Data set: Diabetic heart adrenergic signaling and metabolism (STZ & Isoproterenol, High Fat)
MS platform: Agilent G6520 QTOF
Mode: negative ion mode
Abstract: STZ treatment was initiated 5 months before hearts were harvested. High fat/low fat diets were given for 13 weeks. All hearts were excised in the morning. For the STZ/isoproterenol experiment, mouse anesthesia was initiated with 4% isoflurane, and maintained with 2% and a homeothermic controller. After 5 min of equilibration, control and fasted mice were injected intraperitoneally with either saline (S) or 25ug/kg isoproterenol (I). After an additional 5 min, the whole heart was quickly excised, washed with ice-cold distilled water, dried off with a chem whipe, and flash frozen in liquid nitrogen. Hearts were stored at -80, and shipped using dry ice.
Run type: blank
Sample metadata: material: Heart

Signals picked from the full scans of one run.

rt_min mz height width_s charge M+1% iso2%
3.10 311.155 4.6e4 8 1 20 8
3.10 207.128 7.8e3 10 1 15 -
3.12 259.016 8.8e3 8 - - -
3.12 509.312 7.9e3 10 1 36 -
3.15 297.139 1.8e4 7 1 20 8
3.17 229.043 1.0e5 6 1 12 6
3.17 437.037 1.1e4 8 1 21 9
3.17 149.088 9.6e3 7 1 14 -
3.18 223.071 6.6e3 54 - - -
3.20 479.297 6.3e3 9 - - -
3.22 163.052 3.0e4 58 - - -
3.22 386.221 7.6e3 8 - - -
3.25 395.174 1.9e4 8 1 26 -
3.25 427.199 1.5e4 8 1 27 9
3.27 202.991 2.6e4 6 1 10 -
3.27 366.094 1.3e4 23 - - -
3.27 368.095 8.1e3 9 - - -
3.27 397.186 6.2e3 8 - - -
3.28 227.027 9.9e3 7 - - -
3.28 209.074 9.5e3 7 - - -
3.30 421.043 6.3e3 8 1 27 -
3.32 213.012 4.4e4 8 1 13 -
3.32 220.931 1.1e4 6 - - -
3.32 133.058 8.6e3 8 - - -
3.32 222.928 7.0e3 6 - - -
3.33 493.317 7.6e3 14 1 46 -
3.35 355.267 1.1e4 9 1 26 -
3.35 723.495 8.5e3 29 1 46 45
3.37 747.539 9.6e3 23 1 49 -
3.38 201.012 3.0e4 8 1 11 -
3.38 230.986 2.7e4 8 1 10 34
3.38 151.033 1.0e4 7 1 13 -
3.38 425.101 6.9e3 9 1 28 -
3.40 367.144 8.0e5 9 1 23 -
3.40 327.219 3.0e5 9 1 24 -
3.43 369.158 4.5e5 9 1 20 6
3.43 329.234 1.2e5 10 1 23 -
3.43 198.997 6.7e4 7 1 10 -
3.43 331.250 6.7e4 9 1 22 -
3.45 119.040 2.8e4 6 1 9 -
3.45 427.111 8.2e3 11 1 27 40
3.45 297.234 6.4e3 7 - - -
3.46 299.246 1.8e4 9 1 20 -
3.46 218.987 1.3e4 6 1 11 -
3.46 333.263 7.0e3 10 1 25 -
3.46 229.007 6.3e3 5 - - -
3.50 303.220 8.5e5 9 1 24 -
3.50 483.278 8.2e3 10 1 33 -
3.50 437.346 7.1e3 12 1 32 -
3.50 421.351 7.0e3 12 1 33 -
3.51 305.234 1.9e5 9 1 21 -
3.53 301.204 1.0e5 9 1 21 -
3.53 307.250 8.4e4 9 1 22 -
3.53 409.352 8.2e3 13 1 31 -
3.58 295.250 2.0e4 11 1 24 -
3.58 397.348 1.1e4 9 - - -
3.58 363.234 9.3e3 11 1 27 -
3.60 186.998 1.4e6 10 1 9 5
3.60 107.044 1.9e5 10 1 8 1
3.60 309.267 6.2e4 11 1 23 -
3.60 271.216 3.1e4 12 1 21 -
3.60 1107.974 1.2e4 12 1 31 -
3.60 377.221 9.0e3 12 1 26 -
3.60 396.988 8.2e3 7 1 17 15
3.61 281.236 7.1e6 12 1 21 -
3.61 461.295 2.1e4 11 1 29 -
3.61 583.449 1.1e4 8 1 39 -
3.61 585.465 9.4e3 9 1 39 -
3.63 279.221 5.3e6 11 1 20 -
3.63 459.278 1.9e4 10 1 26 -
3.65 411.367 1.0e4 16 1 33 -
3.66 441.376 6.2e3 18 - - -
3.66 983.781 6.2e3 10 1 65 49
3.68 283.252 1.7e6 12 1 20 2
3.68 277.205 5.3e5 10 1 20 -
3.68 245.038 1.1e5 7 1 12 6
3.68 397.190 6.9e4 8 1 24 -
3.68 267.221 6.0e4 10 1 18 -
3.68 202.992 4.9e4 8 - - -
3.68 123.038 1.0e4 7 - - -
3.68 165.083 6.5e3 7 1 16 -
3.70 269.236 1.1e5 10 1 18 -
3.70 179.047 2.5e4 68 1 8 -
3.70 399.203 2.0e4 10 1 23 10
3.70 275.189 1.2e4 11 1 26 -
3.73 255.221 6.0e6 10 1 18 2
3.73 351.207 1.2e4 10 1 24 15
3.73 435.282 9.7e3 6 1 29 -
3.73 350.013 9.2e3 7 1 24 -
3.73 337.220 6.2e3 9 - - -
3.75 253.206 1.0e6 9 1 19 -
3.75 172.982 3.6e5 7 1 7 5
3.76 251.190 3.5e4 9 1 18 -
3.76 297.235 2.5e4 7 - - -
3.76 249.174 1.5e4 9 1 20 -
3.76 1176.199 1.2e4 10 1 39 10
3.76 271.105 6.6e3 9 1 19 -
3.76 230.002 6.3e3 7 - - -
3.78 241.206 1.2e5 9 1 17 3
3.78 295.217 1.7e4 9 1 25 -
3.78 343.214 1.7e4 13 1 26 -
3.80 239.189 9.9e3 10 1 19 -
3.80 345.228 7.3e3 11 1 21 -
3.80 337.296 7.3e3 14 1 24 -
3.83 130.080 2.7e5 53 1 7 -
3.83 367.092 3.8e4 50 - - -
3.85 227.191 8.4e5 9 1 16 2
3.85 369.159 4.2e4 10 1 21 -
3.85 366.094 9.8e3 51 - - -
3.86 188.977 2.2e5 7 1 7 5
3.86 109.023 6.3e4 7 1 6 -
3.86 311.282 1.9e4 16 1 25 5
3.86 310.138 1.3e4 57 - - -
3.88 371.173 2.0e4 10 1 23 8
3.88 293.199 9.1e3 17 1 22 -
3.90 225.175 1.1e5 10 1 16 -
3.90 790.494 7.0e3 36 - - -
3.91 204.970 3.7e4 7 1 9 -
3.91 277.132 3.3e4 9 1 20 -
3.91 125.017 8.1e3 8 - - -
3.91 321.228 7.9e3 14 1 24 -
3.93 319.214 5.5e4 14 1 22 -
3.93 223.159 2.7e4 11 1 18 -
3.95 383.138 4.3e4 9 1 24 -
3.95 213.175 1.1e4 11 1 16 -
3.98 385.151 1.1e4 11 1 20 -
3.98 243.050 8.5e3 51 - - -
3.98 764.522 6.7e3 19 - - -
4.00 215.022 7.1e4 96 1 8 -
4.00 763.540 1.2e4 23 - - -
4.00 299.189 6.4e3 10 1 26 -
4.01 299.244 1.4e4 15 1 21 -
4.01 739.509 1.2e4 25 1 48 -
4.01 317.198 7.5e3 16 1 30 -
4.01 352.072 7.4e3 9 1 23 -
4.01 838.531 7.2e3 30 1 58 -
4.03 237.138 1.2e4 10 1 16 -
4.03 687.520 8.8e3 23 1 46 -
4.03 818.606 6.7e3 23 1 48 19
4.05 761.555 2.8e4 22 1 46 -
4.05 616.449 1.2e4 23 1 42 11
4.05 211.160 8.5e3 12 - - -
4.06 737.511 2.9e4 24 1 46 -
4.06 555.443 7.3e3 20 1 41 -
4.06 241.175 6.3e3 12 1 23 -
4.08 295.215 4.0e4 14 1 22 -
4.09 199.160 3.5e5 11 1 13 1
4.11 153.011 3.7e4 8 1 9 -
4.11 297.230 1.7e4 18 1 23 -
4.13 231.010 6.7e4 10 1 15 32
4.13 413.184 3.8e4 10 1 24 -
4.13 317.045 2.7e4 10 1 17 34
4.14 197.144 3.1e4 13 1 16 -
4.16 187.994 1.2e4 8 - - -
4.16 195.129 1.1e4 12 1 16 -
4.16 814.505 9.8e3 32 - - -
4.16 239.153 6.8e3 10 1 19 -
4.18 161.977 2.7e4 8 1 6 7
4.18 431.299 9.4e3 10 1 27 14
4.19 816.503 1.8e4 21 1 48 39
4.19 119.029 1.3e4 314 1 9 -
4.19 113.017 1.1e4 90 - - -
4.21 89.019 8.1e3 65 - - -
4.23 293.166 1.6e4 10 - - -
4.23 309.158 8.4e3 10 - - -
4.29 296.122 1.8e4 47 - - -
4.31 173.978 1.7e4 11 1 8 6
4.34 978.945 3.5e4 10 - - -
4.41 116.065 4.4e5 61 1 6 -
4.43 187.123 1.8e4 12 1 13 -
4.43 344.121 1.3e4 19 1 22 6
4.44 183.129 2.2e4 10 1 14 -
4.44 605.383 6.4e3 17 1 35 -
4.46 171.129 1.2e5 11 1 11 1
4.46 185.108 3.1e4 10 1 12 -
4.46 159.109 2.6e4 10 1 16 -
4.46 193.113 2.2e4 12 1 14 -
4.46 205.112 2.1e4 10 1 16 -
4.46 161.124 1.5e4 11 1 19 -
4.46 271.215 1.2e4 16 1 20 -
4.48 286.131 3.2e4 10 1 21 -
4.48 415.306 1.5e4 12 1 31 8
4.48 1126.089 6.3e3 10 1 35 12
4.53 164.062 1.7e5 28 - - -
4.53 591.368 7.0e3 15 1 40 15
4.54 211.991 1.7e5 9 1 10 5
4.54 169.114 4.3e4 15 1 12 -
4.54 383.130 1.8e4 17 1 22 -
4.54 351.204 1.4e4 17 1 20 -
4.56 147.037 1.3e4 29 - - -
4.58 165.067 1.8e4 22 - - -
4.59 315.240 2.5e4 12 1 19 -
4.61 261.029 1.4e4 26 - - -
4.63 335.208 1.6e4 15 1 24 -
4.63 213.138 8.6e3 23 - - -
4.64 405.139 1.5e4 33 1 37 18
4.66 157.114 6.7e4 11 1 11 -
4.66 225.053 1.1e4 28 1 14 -
4.68 203.072 2.2e5 24 1 13 -
4.68 135.023 3.8e4 29 1 8 -
4.68 313.224 1.2e4 13 1 21 -
4.69 241.075 3.2e4 10 - - -
4.69 167.097 1.1e4 21 1 13 -
4.69 242.075 6.9e3 14 - - -
4.74 230.001 3.4e4 9 1 12 6
4.74 429.283 2.3e4 12 1 33 8
4.74 221.071 1.3e4 11 - - -
4.74 150.047 6.5e3 11 - - -
4.74 415.340 6.1e3 19 1 29 -
4.77 187.123 1.4e4 11 1 17 -
4.81 181.982 1.1e4 9 - - -
4.82 165.082 5.2e4 12 1 11 -
4.82 481.261 1.3e4 13 1 31 -
4.84 121.095 6.8e3 12 1 12 -
4.87 385.153 1.5e4 11 1 23 -
4.87 159.093 1.3e4 10 1 12 -
4.89 498.270 2.2e4 13 1 33 11
4.89 387.168 7.4e3 16 1 24 17
4.91 292.083 1.9e4 12 1 19 -
4.92 130.074 8.7e3 6 - - -
4.94 129.048 1.7e5 13 1 7 1
4.94 143.099 6.3e4 13 1 10 1
4.94 1050.023 1.2e4 14 1 27 7
4.96 148.035 1.2e4 36 - - -
4.96 864.545 1.0e4 43 1 56 84
4.96 197.058 8.4e3 35 - - -
4.97 175.033 8.8e3 166 - - -
5.02 449.237 2.1e4 11 1 28 7
5.06 137.016 3.6e5 11 1 8 1
5.21 982.959 2.3e4 12 1 22 4
5.22 843.529 1.4e4 40 1 43 14
5.22 141.084 8.8e3 15 - - -
5.22 145.078 6.7e3 11 - - -
5.31 115.036 1.9e4 8 - - -
5.32 599.296 1.0e4 12 1 32 -
5.32 159.094 1.0e4 11 1 13 -
5.34 619.266 1.9e4 12 1 33 26
5.36 114.049 6.6e4 52 - - -
5.36 842.529 2.4e4 47 - - -
5.36 980.987 2.3e4 269 - - -
5.36 209.071 7.1e3 10 1 14 -
5.36 597.281 6.3e3 13 - - -
5.39 840.543 3.2e4 56 1 53 -
5.40 182.036 3.6e4 8 - - -
5.40 138.047 1.4e4 8 - - -
5.42 170.064 5.3e4 9 - - -
5.42 217.076 2.3e4 9 1 18 -
5.42 185.088 2.3e4 8 1 15 -
5.42 169.056 2.2e4 9 - - -
5.42 173.054 1.3e4 8 1 16 -
5.42 199.067 1.2e4 9 1 14 -
5.42 595.266 1.1e4 11 1 35 -
5.42 158.028 9.2e3 9 - - -
5.45 979.985 1.1e5 256 - - -
5.45 165.046 1.8e4 8 1 13 -
5.45 446.273 7.2e3 10 - - -
5.47 115.066 1.8e4 5 - - -
5.49 149.052 1.1e4 8 1 13 -
5.49 242.068 6.7e3 46 - - -
5.50 131.063 6.5e4 7 1 7 -
5.50 331.161 1.2e4 8 1 23 -
5.50 465.230 8.6e3 8 1 26 -
5.54 242.164 6.7e4 8 1 16 2
5.55 448.289 9.2e4 9 1 31 6
5.57 391.269 2.6e4 11 1 25 -
5.59 818.523 2.3e4 53 1 44 14
5.60 520.268 1.3e4 8 1 30 8
5.62 117.049 1.5e5 9 1 6 -
5.64 228.149 7.6e3 9 - - -
5.67 792.505 2.0e4 70 1 50 46
5.79 178.041 2.5e4 11 - - -
5.79 179.046 8.0e3 39 - - -
5.82 122.960 6.6e3 17 - - -
5.89 188.929 1.8e4 30 - - -
5.90 228.920 7.3e3 20 - - -
5.90 286.878 6.7e3 26 - - -
5.94 246.886 1.2e4 29 - - -
5.94 202.038 8.6e3 25 - - -
5.95 352.847 7.5e3 23 - - -
5.95 400.852 6.9e3 27 - - -
5.97 180.057 3.6e4 37 1 11 -
5.97 294.890 8.2e3 22 - - -
6.22 262.918 6.3e3 45 - - -
6.25 103.034 2.0e4 18 1 6 -
6.27 92.922 1.1e4 37 - - -
6.28 94.919 6.8e3 32 - - -
6.30 344.919 6.3e3 56 - - -
6.38 441.116 8.5e3 166 - - -
6.40 898.549 8.0e3 52 - - -
6.43 816.539 4.2e4 93 1 51 -
6.43 145.992 1.0e4 45 - - -
6.45 508.921 6.4e3 40 - - -
6.57 270.930 7.8e3 122 - - -
6.63 170.035 2.3e4 45 - - -
6.76 474.923 7.9e3 101 - - -
6.90 843.567 7.4e3 47 - - -
6.90 540.893 7.3e3 89 - - -
6.91 204.960 1.2e4 126 - - -
6.95 328.971 5.6e4 115 - - -
6.95 598.932 2.0e4 87 - - -
6.96 516.932 1.7e4 97 - - -
6.96 434.932 1.6e4 101 - - -
6.98 427.002 2.8e4 115 - - -
6.98 175.034 2.2e4 58 - - -
6.98 680.927 1.6e4 80 - - -
6.98 207.059 1.0e4 60 - - -
6.98 728.853 6.4e3 76 - - -
7.00 286.961 1.8e4 125 - - -
7.01 59.010 7.7e4 148 - - -
7.01 410.971 5.8e4 109 - - -
7.01 345.001 4.4e4 118 1 10 -
7.01 450.963 2.3e4 105 - - -
7.01 368.962 2.3e4 115 - - -
7.01 181.000 1.4e4 163 - - -
7.01 556.923 1.0e4 95 - - -
7.03 246.970 4.9e4 136 - - -
7.03 263.000 1.4e4 124 - - -
7.03 762.920 1.1e4 64 - - -
7.05 141.009 3.6e5 138 - - -
7.05 492.972 3.8e4 104 - - -
7.05 469.011 3.0e4 112 - - -
7.05 574.971 2.9e4 98 1 18 7
7.05 223.009 2.5e4 130 1 9 -
7.05 614.962 1.9e4 92 - - -
7.05 786.887 1.0e4 71 - - -
7.06 656.963 1.6e4 74 - - -
7.06 662.883 7.3e3 85 - - -
7.08 532.963 2.7e4 97 - - -
7.08 704.891 1.1e4 74 1 23 -
7.08 868.879 7.3e3 59 - - -
7.10 124.000 5.3e4 121 - - -
7.10 696.957 1.1e4 78 - - -
7.10 802.916 8.4e3 70 - - -
7.10 744.883 8.2e3 75 - - -
7.10 908.875 6.2e3 70 - - -
7.11 142.012 1.8e4 129 - - -
7.11 352.931 1.3e4 115 - - -
7.11 844.917 7.1e3 31 - - -
7.13 509.001 1.8e4 109 1 16 -
7.13 638.922 1.1e4 85 1 35 -
7.13 826.880 7.5e3 79 - - -
7.15 305.010 4.2e4 120 - - -
7.15 551.010 1.9e4 106 - - -
7.15 622.892 1.1e4 82 - - -
7.15 720.919 9.6e3 83 - - -
7.15 411.975 6.6e3 104 - - -
7.15 810.849 6.4e3 68 - - -
7.26 738.952 8.3e3 37 - - -
7.30 387.010 4.9e4 121 - - -
7.36 388.013 6.3e3 119 1 29 -
7.46 118.044 8.9e3 114 - - -
7.64 762.902 6.6e3 26 - - -
7.73 572.461 2.0e4 41 - - -
7.73 632.919 6.3e3 54 - - -
7.76 590.919 7.1e3 148 - - -
7.79 573.464 8.4e3 41 - - -
7.81 574.459 8.1e3 40 - - -
7.96 550.927 9.4e3 112 - - -
7.97 656.944 8.6e3 15 - - -
8.01 508.920 8.3e3 110 - - -
8.09 227.054 6.3e3 68 - - -
8.17 468.928 1.1e4 133 - - -
8.17 656.967 7.8e3 30 - - -
8.17 526.965 6.4e3 113 - - -
8.22 444.966 8.8e3 116 - - -
8.24 280.965 8.0e3 130 - - -
8.29 386.928 1.5e4 126 - - -
8.32 402.958 7.8e3 123 - - -
8.34 116.965 5.6e4 151 - - -
8.34 320.957 9.8e3 129 - - -
8.36 362.966 1.1e4 129 - - -
8.44 304.926 1.4e4 139 1 8 -
8.46 118.963 1.9e4 147 - - -
8.60 201.032 9.8e3 56 - - -
8.64 818.565 6.6e3 105 - - -
8.74 362.883 6.7e3 112 - - -
8.84 222.926 9.2e3 148 - - -
8.99 280.883 7.0e3 103 - - -
9.04 171.018 1.6e4 58 - - -
9.20 145.054 3.1e4 98 1 8 -
9.30 203.010 8.1e3 94 - - -
9.60 256.839 1.2e4 69 - - -
9.67 258.836 1.1e4 68 - - -
9.70 198.882 7.9e3 90 - - -
9.70 316.793 7.8e3 64 - - -
9.75 314.796 6.2e3 62 - - -
9.85 250.823 7.0e3 68 - - -
9.88 202.043 9.0e3 28 - - -
9.90 201.044 7.7e3 52 - - -
10.05 154.054 3.0e4 39 1 9 -
10.16 738.438 7.4e3 66 1 26 -
10.23 734.443 7.3e3 68 - - -
10.26 970.268 7.2e3 68 - - -
10.26 1028.225 6.9e3 70 - - -
10.26 854.353 6.6e3 65 - - -
10.26 790.404 6.5e3 66 - - -
10.28 736.440 9.1e3 64 1 35 -
10.30 792.400 1.5e4 64 - - -
10.30 798.391 1.1e4 63 1 13 48
10.30 852.356 7.0e3 66 - - -
